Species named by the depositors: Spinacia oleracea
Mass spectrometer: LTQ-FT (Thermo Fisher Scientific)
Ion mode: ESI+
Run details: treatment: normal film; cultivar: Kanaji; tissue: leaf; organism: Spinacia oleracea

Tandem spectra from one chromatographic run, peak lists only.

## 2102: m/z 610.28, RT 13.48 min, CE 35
intense (30-100%) at m/z 448.20, 397.22.
moderate (5-30%) at m/z 578.22, 577.21, 449.28, 436.24, 398.20, 368.14, 366.26, 365.25, 236.15, 195.11.
faint (0-5%) at m/z 592.21, 591.25, 560.19, 437.29, 435.64, 434.20, 413.34, 404.16, 380.18, 369.24, 354.33, 353.33, 348.21, 337.17, 336.16, 288.25, 237.15, 224.10, 215.29, 196.15, 192.26, 174.18.

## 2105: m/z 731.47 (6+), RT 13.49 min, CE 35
intense (30-100%) at m/z 831.82, 826.35, 799.18, 793.64.
moderate (5-30%) at m/z 1014.42, 1005.19, 998.92, 990.87, 984.22, 968.83, 964.83, 950.21, 943.86, 943.21, 902.34, 838.72, 837.48, 828.04, 824.52, 823.40, 822.58, 819.42, 817.93, 806.10, 795.59, 790.05, 710.28, 699.39, 693.46, 688.80, 685.63, 666.35, 663.47, 615.75, 558.61, 229.14.

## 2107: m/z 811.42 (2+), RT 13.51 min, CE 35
intense (30-100%) at m/z 736.55, 680.10.
moderate (5-30%) at m/z 1222.49, 1221.50, 1165.52, 1164.46, 1066.46, 1065.41, 793.21, 788.10, 737.43, 727.90, 722.66, 680.95, 666.11.
faint (0-5%) at m/z 1358.59, 1223.47, 1166.51, 1136.41, 1067.48, 995.53, 994.44, 793.98, 788.91, 781.14, 780.21, 723.47, 671.23, 667.04, 657.98, 555.40, 538.25, 456.25, 439.09, 421.16, 308.24.

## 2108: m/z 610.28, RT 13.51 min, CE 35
intense (30-100%) at m/z 448.16, 397.21.
moderate (5-30%) at m/z 578.31, 577.24, 449.14, 436.10, 398.21, 368.23, 366.21, 365.19, 236.16, 195.12.
faint (0-5%) at m/z 592.23, 591.21, 560.16, 437.19, 434.23, 413.36, 404.26, 380.28, 369.33, 354.29, 348.20, 337.16, 336.28, 334.28, 242.20, 237.20, 224.16, 196.15, 192.16, 174.13.

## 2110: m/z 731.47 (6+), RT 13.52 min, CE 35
intense (30-100%) at m/z 831.96, 826.43, 799.27.
moderate (5-30%) at m/z 1005.18, 998.94, 998.33, 968.68, 964.34, 959.99, 950.52, 943.36, 936.15, 923.16, 904.01, 838.42, 828.91, 828.22, 822.93, 806.15, 795.89, 793.66, 790.06, 786.82, 709.84, 699.19, 693.44, 685.79, 666.26, 229.07.
faint (0-5%) at m/z 994.26, 984.06, 819.79, 768.28, 709.13, 688.46, 661.62.

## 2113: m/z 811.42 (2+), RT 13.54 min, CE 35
intense (30-100%) at m/z 736.58, 680.47, 679.75.
moderate (5-30%) at m/z 1222.49, 1221.52, 1165.49, 1164.46, 1066.48, 1065.46, 994.44, 793.55, 788.10, 737.44, 727.66, 722.99, 722.36, 666.06.
faint (0-5%) at m/z 1358.88, 1223.49, 1166.49, 1136.60, 995.45, 792.79, 788.92, 780.15, 728.40, 681.45, 671.39, 666.98, 657.46, 555.31, 533.40, 456.20, 439.08, 421.37, 308.22.

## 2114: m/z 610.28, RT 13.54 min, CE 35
intense (30-100%) at m/z 448.19, 397.18.
moderate (5-30%) at m/z 578.34, 577.21, 449.21, 436.14, 398.22, 368.14, 365.20, 236.17, 195.17.
faint (0-5%) at m/z 592.30, 591.28, 437.23, 434.15, 413.27, 404.23, 380.27, 369.21, 366.21, 354.25, 348.30, 337.11, 336.30, 322.17, 237.22, 224.08, 215.27, 196.23, 192.20, 174.16.

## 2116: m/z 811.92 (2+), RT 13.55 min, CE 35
intense (30-100%) at m/z 737.46, 736.72, 680.96, 680.18.
moderate (5-30%) at m/z 1223.49, 1222.44, 1221.50, 1166.49, 1165.53, 1164.64, 1066.32, 1065.37, 995.40, 794.00, 788.51, 728.43, 723.57, 722.77, 667.01, 666.24.
faint (0-5%) at m/z 1359.53, 1224.50, 1167.49, 1067.47, 994.39, 795.18, 793.30, 789.47, 780.25, 727.64, 682.07, 671.67, 611.72, 538.35, 439.17, 308.26.

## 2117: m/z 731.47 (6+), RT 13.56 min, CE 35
intense (30-100%) at m/z 831.91, 826.28, 822.79, 799.25.
moderate (5-30%) at m/z 1005.38, 998.54, 991.29, 978.73, 964.52, 950.47, 938.81, 934.96, 894.88, 850.05, 838.93, 828.25, 826.99, 824.89, 823.65, 819.13, 806.11, 795.57, 794.09, 793.44, 792.75, 790.33, 786.97, 760.30, 754.79, 712.47, 709.73, 693.21, 688.97, 666.37, 661.73, 229.24.

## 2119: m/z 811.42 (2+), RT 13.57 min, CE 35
intense (30-100%) at m/z 736.59, 680.45.
moderate (5-30%) at m/z 1222.54, 1221.50, 1166.59, 1165.48, 1164.47, 1066.36, 1065.34, 995.44, 994.39, 793.22, 788.18, 737.40, 728.03, 722.65, 679.73, 666.92, 666.10.
faint (0-5%) at m/z 1223.44, 1136.48, 1067.42, 794.08, 789.01, 738.07, 723.50, 682.65, 681.38, 671.46, 657.92, 626.45, 538.10, 533.62, 456.12, 439.22, 308.16.

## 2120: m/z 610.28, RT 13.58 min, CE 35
intense (30-100%) at m/z 448.20, 397.24.
moderate (5-30%) at m/z 578.25, 577.22, 449.21, 436.20, 398.23, 368.11, 366.31, 365.23, 236.15, 195.13.
faint (0-5%) at m/z 592.27, 591.26, 560.24, 437.25, 435.56, 434.19, 413.21, 404.16, 380.25, 369.23, 354.20, 353.16, 348.19, 337.33, 336.24, 334.34, 224.11, 196.17, 192.23, 174.10.

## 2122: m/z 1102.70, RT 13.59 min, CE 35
intense (30-100%) at m/z 1084.46, 1044.31, 666.24, 665.24, 648.39.
moderate (5-30%) at m/z 1043.53, 971.41, 893.30, 892.32, 647.26, 633.22, 608.20, 607.25, 599.15, 536.77, 504.23, 487.16, 486.21, 485.33, 339.20.
faint (0-5%) at m/z 1083.85, 1074.47, 989.69, 989.01, 943.69, 876.36, 875.09, 860.37, 835.05, 746.51, 515.26, 514.37, 403.31, 373.01, 357.34, 340.23.

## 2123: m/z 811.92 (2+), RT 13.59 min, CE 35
intense (30-100%) at m/z 737.46, 736.73, 680.99, 680.23.
moderate (5-30%) at m/z 1223.48, 1222.56, 1221.62, 1166.46, 1165.48, 1164.58, 1066.44, 1065.42, 995.36, 793.58, 788.96, 788.27, 728.52, 727.75, 723.10, 667.00, 666.23.
faint (0-5%) at m/z 1359.69, 1167.44, 1137.55, 1067.40, 994.41, 794.35, 780.48, 724.02, 722.39, 671.87, 538.28, 456.23, 439.27, 421.18, 308.24.

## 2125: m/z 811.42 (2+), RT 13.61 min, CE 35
intense (30-100%) at m/z 736.55, 680.52, 679.79.
moderate (5-30%) at m/z 1222.58, 1221.54, 1165.49, 1164.43, 1066.43, 1065.38, 793.25, 788.39, 787.78, 737.42, 727.71, 722.66, 666.06.
faint (0-5%) at m/z 1223.55, 1166.57, 1067.51, 995.42, 994.39, 794.00, 789.00, 780.20, 728.48, 723.51, 714.58, 671.64, 666.97, 657.05, 611.58, 609.30, 456.27, 439.17, 421.21, 308.27.

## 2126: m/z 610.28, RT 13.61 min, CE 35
intense (30-100%) at m/z 448.19, 397.26.
moderate (5-30%) at m/z 578.21, 577.21, 449.20, 436.07, 398.29, 368.23, 366.24, 365.26, 236.26, 195.19.
faint (0-5%) at m/z 592.22, 591.35, 560.33, 437.14, 434.21, 413.22, 404.23, 380.26, 369.22, 354.21, 348.29, 337.17, 336.19, 224.23, 196.26, 192.18, 174.15.

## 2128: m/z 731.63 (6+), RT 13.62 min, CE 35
intense (30-100%) at m/z 831.86, 826.39, 799.26, 793.66.
moderate (5-30%) at m/z 1014.65, 1005.33, 999.04, 998.31, 991.26, 983.87, 964.39, 950.14, 943.48, 895.57, 838.64, 837.50, 832.52, 828.24, 823.53, 822.74, 819.09, 818.44, 806.27, 799.94, 795.86, 795.16, 791.96, 790.46, 768.39, 754.76, 709.92, 693.30, 688.82, 615.40, 559.00, 229.14.

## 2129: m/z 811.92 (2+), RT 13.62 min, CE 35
intense (30-100%) at m/z 737.08, 680.23.
moderate (5-30%) at m/z 1222.51, 1166.51, 1165.48, 1164.49, 1066.46, 1065.45, 793.75, 788.56, 737.97, 736.40, 728.05, 723.46, 722.77, 681.03, 666.61, 665.95.
faint (0-5%) at m/z 1359.65, 1224.62, 1223.53, 1221.49, 1167.61, 1137.52, 1067.46, 996.37, 995.43, 994.41, 794.50, 793.12, 780.36, 671.67, 456.24, 439.21, 421.23, 308.19.

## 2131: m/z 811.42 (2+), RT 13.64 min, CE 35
intense (30-100%) at m/z 736.97, 736.33, 680.06.
moderate (5-30%) at m/z 1223.54, 1222.48, 1221.49, 1165.49, 1164.44, 1066.56, 1065.42, 994.40, 794.02, 793.07, 788.95, 788.05, 727.72, 723.44, 722.57, 680.96, 666.54, 665.83.
faint (0-5%) at m/z 1359.46, 1166.53, 1067.55, 995.46, 780.28, 737.98, 728.54, 671.44, 657.51, 611.44, 538.12, 533.52, 456.30, 439.29, 308.25.

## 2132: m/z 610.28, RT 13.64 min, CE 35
intense (30-100%) at m/z 448.18, 397.18.
moderate (5-30%) at m/z 578.24, 577.21, 449.30, 436.19, 398.21, 368.19, 366.25, 365.19, 236.24, 195.07.
faint (0-5%) at m/z 592.26, 591.35, 560.30, 437.30, 435.53, 434.19, 413.26, 404.26, 380.18, 369.24, 367.49, 348.38, 337.30, 336.24, 333.12, 224.24, 215.24, 196.14, 192.28, 174.11.

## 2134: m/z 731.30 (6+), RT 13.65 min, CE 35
intense (30-100%) at m/z 831.92, 826.27, 799.29, 793.65.
moderate (5-30%) at m/z 1005.35, 998.98, 991.02, 984.03, 964.56, 950.17, 946.15, 943.25, 936.14, 904.52, 902.15, 849.63, 838.94, 838.19, 828.30, 827.33, 824.40, 822.81, 819.11, 818.02, 806.06, 798.55, 795.77, 790.30, 768.39, 709.92, 709.23, 693.49, 690.27, 688.68, 666.39, 229.21.

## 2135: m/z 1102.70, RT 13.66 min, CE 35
intense (30-100%) at m/z 1044.13, 666.27, 665.16.
moderate (5-30%) at m/z 1084.60, 989.37, 971.46, 893.43, 892.38, 891.68, 648.39, 647.36, 608.23, 607.23, 504.24, 487.08, 486.24, 485.23, 339.03.
faint (0-5%) at m/z 1056.42, 876.51, 874.18, 860.42, 857.27, 746.28, 646.75, 638.47, 637.45, 632.07, 619.57, 598.28, 515.29, 514.19, 505.14, 392.32, 372.13, 340.08.

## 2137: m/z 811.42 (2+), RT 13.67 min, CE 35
intense (30-100%) at m/z 736.55, 680.03.
moderate (5-30%) at m/z 1222.49, 1221.51, 1166.46, 1165.47, 1164.50, 1066.47, 1065.37, 793.98, 788.49, 787.84, 737.39, 727.65, 722.66, 680.93, 666.11.
faint (0-5%) at m/z 1223.60, 1137.60, 1136.63, 1067.38, 995.49, 994.35, 793.30, 792.69, 780.40, 728.34, 723.61, 671.68, 670.91, 667.00, 658.01, 657.15, 555.29, 456.29, 308.28.

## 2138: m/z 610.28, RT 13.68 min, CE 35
intense (30-100%) at m/z 448.21, 397.22.
moderate (5-30%) at m/z 578.28, 577.24, 449.25, 436.08, 398.22, 368.29, 366.23, 365.21, 236.11, 195.09.
faint (0-5%) at m/z 592.22, 591.19, 560.24, 437.19, 434.15, 413.21, 404.16, 380.31, 369.26, 354.18, 348.30, 337.13, 336.23, 242.23, 224.17, 196.19, 192.20, 174.21.

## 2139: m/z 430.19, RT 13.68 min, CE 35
intense (30-100%) at m/z 412.25, 394.77, 394.08, 282.06, 280.57, 250.76, 233.02, 215.09.
moderate (5-30%) at m/z 421.55, 418.41, 412.88, 411.39, 395.42, 384.26, 376.24, 372.87, 371.33, 370.62, 337.25, 295.03, 294.13, 283.13, 268.16, 267.18, 262.89, 258.98, 258.25, 249.72, 245.23, 232.24, 185.16, 182.12, 173.23, 166.05, 136.08.
faint (0-5%) at m/z 229.18.

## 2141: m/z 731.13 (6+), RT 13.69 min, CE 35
intense (30-100%) at m/z 831.98, 826.24, 799.19, 793.66.
moderate (5-30%) at m/z 1005.55, 998.63, 983.82, 979.88, 979.04, 964.83, 950.07, 943.42, 935.89, 904.26, 902.24, 895.30, 839.40, 838.60, 828.22, 826.85, 822.78, 819.24, 818.36, 799.96, 795.64, 794.63, 789.82, 768.37, 763.50, 754.59, 716.10, 712.38, 693.13, 688.91, 685.98, 229.26.

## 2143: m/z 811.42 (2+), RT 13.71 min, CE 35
intense (30-100%) at m/z 736.57, 680.09.
moderate (5-30%) at m/z 1222.50, 1221.55, 1165.48, 1164.47, 1066.39, 1065.38, 793.07, 788.09, 737.42, 727.72, 723.04, 722.30, 680.95, 666.55, 665.75.
faint (0-5%) at m/z 1223.49, 1166.45, 1067.43, 995.41, 994.35, 794.00, 788.91, 780.27, 728.49, 713.95, 671.45, 657.99, 611.50, 538.29, 533.33, 456.21, 438.99, 421.25, 308.26.

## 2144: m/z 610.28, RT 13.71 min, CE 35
intense (30-100%) at m/z 448.17, 397.27.
moderate (5-30%) at m/z 578.34, 577.21, 449.25, 436.05, 398.26, 368.22, 365.19, 236.12, 195.10.
faint (0-5%) at m/z 592.21, 591.23, 560.32, 437.16, 434.14, 413.22, 404.24, 380.32, 369.29, 366.20, 354.21, 348.31, 337.20, 336.26, 322.20, 224.23, 196.18, 192.15, 174.16.

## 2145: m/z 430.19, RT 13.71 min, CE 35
intense (30-100%) at m/z 394.71, 283.22, 282.08, 250.94, 232.89, 215.09.
moderate (5-30%) at m/z 421.21, 417.33, 412.10, 411.23, 393.68, 295.03, 294.40, 281.08, 280.46, 267.14, 263.25, 262.63, 258.69, 250.17, 244.93, 231.77, 185.07, 173.16.
faint (0-5%) at m/z 420.19, 412.97, 402.96, 376.70, 375.18, 365.81, 355.37, 299.78, 298.19, 261.29, 230.19, 182.06.

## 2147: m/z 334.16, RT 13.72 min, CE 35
intense (30-100%) at m/z 316.08, 216.97.
moderate (5-30%) at m/z 298.00, 189.16.
faint (0-5%) at m/z 171.15, 144.17, 118.19.

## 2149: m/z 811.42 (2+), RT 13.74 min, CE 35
intense (30-100%) at m/z 736.63, 680.13.
moderate (5-30%) at m/z 1222.60, 1221.58, 1166.54, 1165.48, 1164.46, 1066.44, 1065.36, 793.86, 793.19, 788.52, 787.72, 737.47, 727.73, 722.74, 681.00, 666.89, 666.03.
faint (0-5%) at m/z 1359.60, 1358.61, 1223.56, 1067.36, 995.42, 994.46, 794.50, 781.45, 779.26, 728.38, 723.49, 713.96, 538.31, 533.50, 456.25, 439.19, 308.28.

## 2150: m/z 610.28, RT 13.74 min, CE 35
intense (30-100%) at m/z 448.15, 397.22.
moderate (5-30%) at m/z 578.24, 577.25, 449.19, 436.09, 398.26, 368.17, 365.15, 236.12, 195.09.
faint (0-5%) at m/z 592.25, 591.28, 560.22, 437.22, 434.27, 413.25, 404.16, 380.19, 369.35, 366.25, 354.20, 353.08, 348.22, 337.35, 336.20, 333.14, 322.30, 242.16, 237.28, 224.20, 204.23, 196.21, 192.24, 174.21.

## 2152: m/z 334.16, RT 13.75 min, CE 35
intense (30-100%) at m/z 316.08, 217.04.
moderate (5-30%) at m/z 298.04, 189.18.
faint (0-5%) at m/z 229.17, 201.03, 171.19, 144.07.

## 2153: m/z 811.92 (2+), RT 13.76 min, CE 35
intense (30-100%) at m/z 737.45, 736.72, 680.96, 680.21.
moderate (5-30%) at m/z 1223.50, 1222.53, 1221.67, 1166.46, 1165.53, 1164.65, 1066.39, 1065.35, 995.45, 793.70, 788.54, 728.52, 727.75, 723.00, 666.52, 665.75.
faint (0-5%) at m/z 1359.58, 1167.47, 1137.51, 1067.45, 994.43, 794.48, 789.45, 780.43, 723.93, 682.20, 672.08, 667.40, 538.26, 456.19, 439.19, 308.20.

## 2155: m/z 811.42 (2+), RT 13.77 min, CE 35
intense (30-100%) at m/z 737.00, 680.42.
moderate (5-30%) at m/z 1222.56, 1221.50, 1166.45, 1165.39, 1164.42, 1066.39, 1065.41, 793.99, 793.19, 788.95, 788.26, 736.28, 728.55, 727.72, 722.78, 679.72, 666.15.
faint (0-5%) at m/z 1359.35, 1224.64, 1223.60, 1167.52, 1137.61, 1067.35, 995.32, 994.37, 779.99, 723.43, 672.04, 671.22, 667.04, 612.02, 439.16, 308.12, 290.30.

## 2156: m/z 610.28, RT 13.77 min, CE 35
intense (30-100%) at m/z 448.16, 397.25.
moderate (5-30%) at m/z 578.25, 577.22, 449.22, 436.13, 398.24, 368.16, 366.33, 365.22, 236.14, 195.13.
faint (0-5%) at m/z 592.19, 591.24, 560.24, 437.27, 434.24, 413.29, 404.15, 380.29, 369.22, 354.20, 348.20, 337.27, 336.15, 322.09, 224.19, 215.16, 196.17, 192.19, 174.24.

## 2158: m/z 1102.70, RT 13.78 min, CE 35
intense (30-100%) at m/z 1084.39, 666.21, 665.21.
moderate (5-30%) at m/z 1044.32, 989.29, 971.51, 893.16, 892.15, 835.22, 648.24, 647.22, 608.29, 486.28, 485.17, 391.37, 340.10, 339.28.
faint (0-5%) at m/z 1043.30, 875.64, 874.54, 857.52, 818.37, 779.36, 746.17, 745.49, 633.40, 632.55, 607.21, 599.44, 598.51, 514.22, 505.35, 504.25, 487.24, 372.44, 357.33.

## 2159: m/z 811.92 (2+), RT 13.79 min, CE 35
intense (30-100%) at m/z 736.94, 680.54.
moderate (5-30%) at m/z 1222.52, 1166.47, 1165.47, 1164.49, 1066.42, 793.60, 788.95, 788.27, 737.95, 728.05, 723.00, 681.42, 679.85, 666.96, 666.21.
faint (0-5%) at m/z 1359.71, 1223.52, 1221.49, 1167.54, 1137.48, 1067.48, 1065.38, 995.42, 994.40, 794.45, 728.97, 723.90, 671.49, 657.52, 538.13, 456.25, 439.15, 421.26, 308.13.

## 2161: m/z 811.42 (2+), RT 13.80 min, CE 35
intense (30-100%) at m/z 737.04, 736.26, 680.03.
moderate (5-30%) at m/z 1222.56, 1221.49, 1166.41, 1165.47, 1164.47, 1066.39, 1065.47, 994.30, 793.44, 788.98, 788.03, 727.50, 723.61, 722.71, 681.03, 666.99, 666.15.
faint (0-5%) at m/z 1358.52, 1223.57, 1136.58, 1038.50, 995.42, 780.38, 779.55, 728.44, 713.99, 672.12, 671.17, 538.25, 456.25, 439.21, 421.19, 308.18.

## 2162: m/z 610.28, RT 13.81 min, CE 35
intense (30-100%) at m/z 448.19, 397.23.
moderate (5-30%) at m/z 578.22, 577.18, 449.24, 436.13, 398.32, 368.21, 366.22, 365.26, 236.16, 195.19.
faint (0-5%) at m/z 592.25, 591.18, 560.26, 437.08, 435.22, 434.21, 414.33, 413.25, 404.22, 380.25, 369.28, 354.20, 348.19, 337.18, 336.03, 242.18, 237.19, 224.25, 196.20, 192.06, 174.13.

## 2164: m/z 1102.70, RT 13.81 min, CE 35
intense (30-100%) at m/z 1044.35, 666.35, 665.43, 648.30.
moderate (5-30%) at m/z 1084.65, 1084.05, 971.12, 893.34, 892.51, 874.33, 860.24, 647.21, 608.26, 607.16, 487.20, 486.26, 485.31, 339.28.
faint (0-5%) at m/z 989.52, 875.30, 857.40, 834.29, 746.34, 633.21, 619.23, 599.06, 536.31, 535.58, 515.32, 514.13, 505.26, 504.29, 439.06, 372.00, 357.21, 340.10.
